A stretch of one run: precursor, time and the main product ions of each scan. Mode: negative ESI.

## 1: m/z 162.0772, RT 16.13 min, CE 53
strong (>30%): 99.0547
medium (5-30%): 72.0343 77.9946 80.0414 86.0463 87.0541 91.9729 99.0604 144.0472

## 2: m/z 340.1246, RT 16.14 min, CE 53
strong (>30%): 93.0465 100.0578 154.0639 163.0750 340.1249

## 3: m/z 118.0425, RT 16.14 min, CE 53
strong (>30%): 72.0093 87.0538 118.0424
medium (5-30%): 58.0687

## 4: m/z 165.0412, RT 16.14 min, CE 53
strong (>30%): 57.3877 71.8473 75.0089 75.9454 89.5701 97.7273 118.8896

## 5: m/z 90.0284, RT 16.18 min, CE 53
strong (>30%): 90.0285
medium (5-30%): 75.1763
weak (<5%): 55.0080 59.2033

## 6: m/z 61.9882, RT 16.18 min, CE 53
strong (>30%): 61.9883

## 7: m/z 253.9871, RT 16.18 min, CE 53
strong (>30%): 59.9352 67.1884 75.9970 139.2352 142.8392 241.5296

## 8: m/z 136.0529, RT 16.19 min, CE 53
strong (>30%): 73.0249 75.0273 118.0423 126.8672

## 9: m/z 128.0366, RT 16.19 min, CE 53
strong (>30%): 53.5767 58.4741 64.5254 67.2943 119.0346 128.0367

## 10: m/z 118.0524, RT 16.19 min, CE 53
strong (>30%): 74.0252 86.0460 91.9746

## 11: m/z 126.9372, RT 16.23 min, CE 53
strong (>30%): 82.9465
medium (5-30%): 52.0411 55.9323 57.0306 110.0028

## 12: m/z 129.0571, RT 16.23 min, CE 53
strong (>30%): 58.9189 60.0303 69.0029 69.9825 84.9438

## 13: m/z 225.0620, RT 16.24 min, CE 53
strong (>30%): 62.9512 75.1664

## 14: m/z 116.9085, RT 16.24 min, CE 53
strong (>30%): 73.0297 99.9268
medium (5-30%): 61.9371

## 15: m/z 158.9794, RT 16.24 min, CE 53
strong (>30%): 102.9897 130.9850
medium (5-30%): 76.1075 105.8068

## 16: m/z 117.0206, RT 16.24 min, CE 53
strong (>30%): 70.0330 71.0504 73.0297 73.8910 80.9681 95.9807 99.9268

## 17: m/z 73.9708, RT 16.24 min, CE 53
strong (>30%): 53.1322 56.1175 56.7209 58.2820 61.5569 64.4841

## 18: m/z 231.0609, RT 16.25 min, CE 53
strong (>30%): 91.9734 108.0328 110.8596 124.1056 163.0752

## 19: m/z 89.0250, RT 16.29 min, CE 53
strong (>30%): 89.0252
weak (<5%): 71.0138 87.0095

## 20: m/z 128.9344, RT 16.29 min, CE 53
strong (>30%): 57.6686 58.1800 66.6020 79.4859 83.8899

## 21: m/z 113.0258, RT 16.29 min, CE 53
strong (>30%): 68.9958
medium (5-30%): 73.2123 81.7707 89.8912 98.4811 101.6253 113.0261

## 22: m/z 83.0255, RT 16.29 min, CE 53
strong (>30%): 51.1623 55.3503 63.5489 64.2362 78.7574 83.0256

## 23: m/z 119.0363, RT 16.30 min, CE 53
strong (>30%): 51.4320 59.0140 59.7350 70.1824 73.6763 74.7754 78.0943 91.7360 97.9733

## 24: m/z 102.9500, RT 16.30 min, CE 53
strong (>30%): 57.0344 59.0137 73.0298

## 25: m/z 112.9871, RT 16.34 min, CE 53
strong (>30%): 68.9959
medium (5-30%): 67.9819 79.9137 85.0302

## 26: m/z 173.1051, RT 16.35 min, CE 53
strong (>30%): 131.0839
medium (5-30%): 154.9488 156.0794 173.1045
weak (<5%): 58.0408

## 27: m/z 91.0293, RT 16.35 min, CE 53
strong (>30%): 91.0296
medium (5-30%): 71.8082 73.0625

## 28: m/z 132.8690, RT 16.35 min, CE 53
strong (>30%): 50.8565 57.5806 68.0128 71.3784 132.8694

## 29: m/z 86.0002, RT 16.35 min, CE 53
strong (>30%): 53.8570 60.9313 65.0277 67.5777 71.2911 86.0001

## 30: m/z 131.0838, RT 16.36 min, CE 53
strong (>30%): 85.0664 131.0838
medium (5-30%): 60.9562 91.9718 108.9083

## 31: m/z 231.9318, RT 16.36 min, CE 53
strong (>30%): 91.9754 95.4292 122.3157 131.5901 159.7684

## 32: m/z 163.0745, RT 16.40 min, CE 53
strong (>30%): 72.0344 100.0577 163.0747
medium (5-30%): 80.0378 86.0460 87.0537 116.0523 134.0610 145.0521

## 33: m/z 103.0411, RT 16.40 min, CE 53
strong (>30%): 57.0344 59.0137 73.0296 103.0413

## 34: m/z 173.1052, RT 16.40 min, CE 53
strong (>30%): 61.9882 131.0839 132.0878
medium (5-30%): 67.9139 89.0252 147.8799 163.8330

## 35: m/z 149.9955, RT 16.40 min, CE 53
strong (>30%): 91.9741 124.9067 142.1121 149.9967

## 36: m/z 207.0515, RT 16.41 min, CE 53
strong (>30%): 53.8946 59.0507 68.9790 91.9767 104.8939

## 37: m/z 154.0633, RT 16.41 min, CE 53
strong (>30%): 56.0360 79.9420 83.0213 94.0503 138.1077

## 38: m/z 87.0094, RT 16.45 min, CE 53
strong (>30%): 87.0094
medium (5-30%): 60.6002

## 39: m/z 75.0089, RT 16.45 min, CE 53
strong (>30%): 75.0089
medium (5-30%): 63.4008

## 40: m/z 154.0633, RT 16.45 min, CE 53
strong (>30%): 56.9762 61.0740 91.9753 114.0574

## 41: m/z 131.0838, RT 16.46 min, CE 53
strong (>30%): 58.4507 86.3634 91.9749 103.9529

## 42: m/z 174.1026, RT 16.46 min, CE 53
strong (>30%): 131.0839 132.0877
medium (5-30%): 61.9883
weak (<5%): 115.0610 157.0827 163.1999 164.9586

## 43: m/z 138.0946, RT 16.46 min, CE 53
strong (>30%): 91.9757 138.0946
medium (5-30%): 60.0092 71.0923

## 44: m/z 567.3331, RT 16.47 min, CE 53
strong (>30%): 52.9747 57.9823 91.9761 112.1392 131.0839 173.1046 276.9575

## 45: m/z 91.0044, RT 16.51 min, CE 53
strong (>30%): 50.9009 55.0053 58.9275

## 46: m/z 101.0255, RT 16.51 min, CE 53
strong (>30%): 50.0510 59.0137 73.0295 90.0918 101.0253

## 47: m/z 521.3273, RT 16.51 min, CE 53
strong (>30%): 131.0840
medium (5-30%): 148.1682 169.1627 173.1055 347.2169 514.4086

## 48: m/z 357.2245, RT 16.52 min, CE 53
strong (>30%): 89.0903 91.9747 96.8918 109.9579 111.0536 138.1135

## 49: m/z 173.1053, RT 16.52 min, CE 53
strong (>30%): 91.9759 132.0873 133.0888
medium (5-30%): 90.9725 118.9675 146.9627 147.9868 154.9234

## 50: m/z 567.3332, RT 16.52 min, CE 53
strong (>30%): 91.9745 159.9150 171.9135 181.7981 344.1597 515.3754

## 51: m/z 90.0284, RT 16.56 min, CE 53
strong (>30%): 90.0284
medium (5-30%): 64.9403 73.1531

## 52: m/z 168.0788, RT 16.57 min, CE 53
strong (>30%): 50.2865 55.1759 57.8272 79.9807 90.6550 122.1810 123.6439 127.4862 137.5783 152.0557

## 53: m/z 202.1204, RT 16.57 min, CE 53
strong (>30%): 202.1205
medium (5-30%): 62.8187 68.5804 97.7962 139.7743 145.0998

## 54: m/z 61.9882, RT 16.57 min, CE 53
strong (>30%): 61.9883
weak (<5%): 50.9084

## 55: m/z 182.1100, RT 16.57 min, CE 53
strong (>30%): 56.9591 101.8697 137.0913 145.8972

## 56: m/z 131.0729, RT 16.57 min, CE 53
strong (>30%): 69.9631 83.0618 85.0663 90.8973 91.9753

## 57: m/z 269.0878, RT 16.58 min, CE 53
strong (>30%): 74.0727 89.0249 97.9768 234.9561

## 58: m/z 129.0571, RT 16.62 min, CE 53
strong (>30%): 57.1439 58.2765 64.5739 70.6876 91.9760

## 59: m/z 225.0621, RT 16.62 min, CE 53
strong (>30%): 52.6975 53.1418 53.6404 61.8362 76.2535 80.3663 91.9746 97.6763 194.7330

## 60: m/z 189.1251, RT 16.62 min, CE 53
strong (>30%): 189.1252
medium (5-30%): 63.4038 69.1330 71.0534 75.2722 90.6114 101.2168 107.2255 120.7496 125.1467
weak (<5%): 54.6067

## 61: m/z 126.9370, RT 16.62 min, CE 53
strong (>30%): 82.9464 91.1195 115.5619
medium (5-30%): 70.1089

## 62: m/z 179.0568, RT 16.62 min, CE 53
strong (>30%): 55.4899 57.9869 69.2581 75.3192 78.8310 93.6429 118.3833 133.7645

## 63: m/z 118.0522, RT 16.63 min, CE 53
strong (>30%): 50.9098 72.0092 74.0249 90.8627

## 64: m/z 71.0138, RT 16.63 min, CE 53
strong (>30%): 56.7569 71.0140

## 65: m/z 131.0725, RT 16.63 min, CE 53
strong (>30%): 68.7665 74.5660 85.0665 91.8772

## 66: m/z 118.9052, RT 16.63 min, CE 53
strong (>30%): 50.1507 63.2378 64.3077 73.9594 74.1604

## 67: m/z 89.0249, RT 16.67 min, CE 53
strong (>30%): 89.0252
weak (<5%): 71.0139 87.0095

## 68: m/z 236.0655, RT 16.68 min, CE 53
strong (>30%): 151.0528 168.0790
medium (5-30%): 60.6985 76.1381 93.6436 103.1024 163.3329

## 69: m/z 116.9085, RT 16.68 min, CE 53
strong (>30%): 68.0550 99.9268 107.9186

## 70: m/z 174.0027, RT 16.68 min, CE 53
strong (>30%): 61.9883 132.0879
medium (5-30%): 92.8886 118.1183 131.0840

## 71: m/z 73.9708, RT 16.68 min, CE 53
strong (>30%): 61.5517 64.1615 69.3751 72.0971 73.9709

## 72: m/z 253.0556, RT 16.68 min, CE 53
strong (>30%): 61.9883
medium (5-30%): 65.6697 149.8793

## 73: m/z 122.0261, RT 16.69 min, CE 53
strong (>30%): 51.9444 66.0348 94.0304 94.0858 100.9398 122.0259

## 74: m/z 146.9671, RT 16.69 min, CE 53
strong (>30%): 61.9882
medium (5-30%): 56.2482 61.4981 61.7869 65.5032 79.2310 86.3483 88.8487 102.2905

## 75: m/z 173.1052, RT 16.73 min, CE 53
strong (>30%): 131.0839
medium (5-30%): 173.1057
weak (<5%): 51.0635 92.8672 114.0570 154.9493 156.0789

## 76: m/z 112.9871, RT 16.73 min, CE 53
strong (>30%): 68.9958
medium (5-30%): 91.4784 99.2070

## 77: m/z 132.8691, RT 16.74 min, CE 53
strong (>30%): 132.8690
medium (5-30%): 51.5983 51.8038 56.6624 57.2759 57.4716 69.8350 93.0844 96.3394 99.6294 104.7241 120.3865

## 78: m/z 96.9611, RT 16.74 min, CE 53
strong (>30%): 96.9610
medium (5-30%): 78.9594 79.9577
weak (<5%): 91.9737

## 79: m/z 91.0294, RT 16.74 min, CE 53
strong (>30%): 55.6526 55.8586 69.8771 73.8789 83.5166 91.0293
medium (5-30%): 53.7373

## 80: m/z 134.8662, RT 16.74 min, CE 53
strong (>30%): 75.0091 134.8665
medium (5-30%): 58.0777 69.9042 89.0253 89.9824 99.1310

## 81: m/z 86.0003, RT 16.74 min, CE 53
strong (>30%): 53.9471 58.1900 66.8471 72.4948 86.0004

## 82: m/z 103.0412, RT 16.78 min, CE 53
strong (>30%): 57.0344 59.0137 73.0297 103.0412
medium (5-30%): 95.0544

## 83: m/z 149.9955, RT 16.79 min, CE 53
strong (>30%): 53.4367 65.0723 72.3113 82.5945 98.8034

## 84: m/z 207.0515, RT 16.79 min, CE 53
strong (>30%): 57.0379 70.9576 107.9533 115.8783 165.0928

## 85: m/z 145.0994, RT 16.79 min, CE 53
strong (>30%): 145.0996
medium (5-30%): 59.5898 59.5932 62.4015 65.3386 66.0263 66.6336 74.4624 133.2494

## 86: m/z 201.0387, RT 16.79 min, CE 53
strong (>30%): 89.0250
medium (5-30%): 66.5602 67.6577 76.1827 97.7591 141.1948 168.4483 170.5732

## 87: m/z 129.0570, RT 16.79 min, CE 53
strong (>30%): 50.1351 51.3112 53.8604 67.2188 67.3432 75.1705 79.0509 82.2888 85.0666 115.3050

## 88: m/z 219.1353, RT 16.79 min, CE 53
strong (>30%): 219.1362
medium (5-30%): 57.0623 120.8761 175.9934

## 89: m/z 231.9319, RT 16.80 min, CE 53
strong (>30%): 54.9720 62.8319 63.8025 70.9189 117.3615 125.3569 125.5364 212.8300

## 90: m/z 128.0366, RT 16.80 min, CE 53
strong (>30%): 54.2884 56.7138 88.7891 103.8331 121.0849 128.0371

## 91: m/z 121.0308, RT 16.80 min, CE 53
strong (>30%): 121.0308
medium (5-30%): 50.7429 55.2881 61.6931 66.0354 112.9373

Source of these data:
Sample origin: Rattus norvegicus
Acquired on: Thermo Q Exactive Orbitrap
Study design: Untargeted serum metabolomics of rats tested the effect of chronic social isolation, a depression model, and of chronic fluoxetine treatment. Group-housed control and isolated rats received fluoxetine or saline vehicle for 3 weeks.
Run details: dose: 15 mg/kg/day; health: control (group housed); material: serum; treatment: fluoxetine; time: 3 weeks treatment
Project: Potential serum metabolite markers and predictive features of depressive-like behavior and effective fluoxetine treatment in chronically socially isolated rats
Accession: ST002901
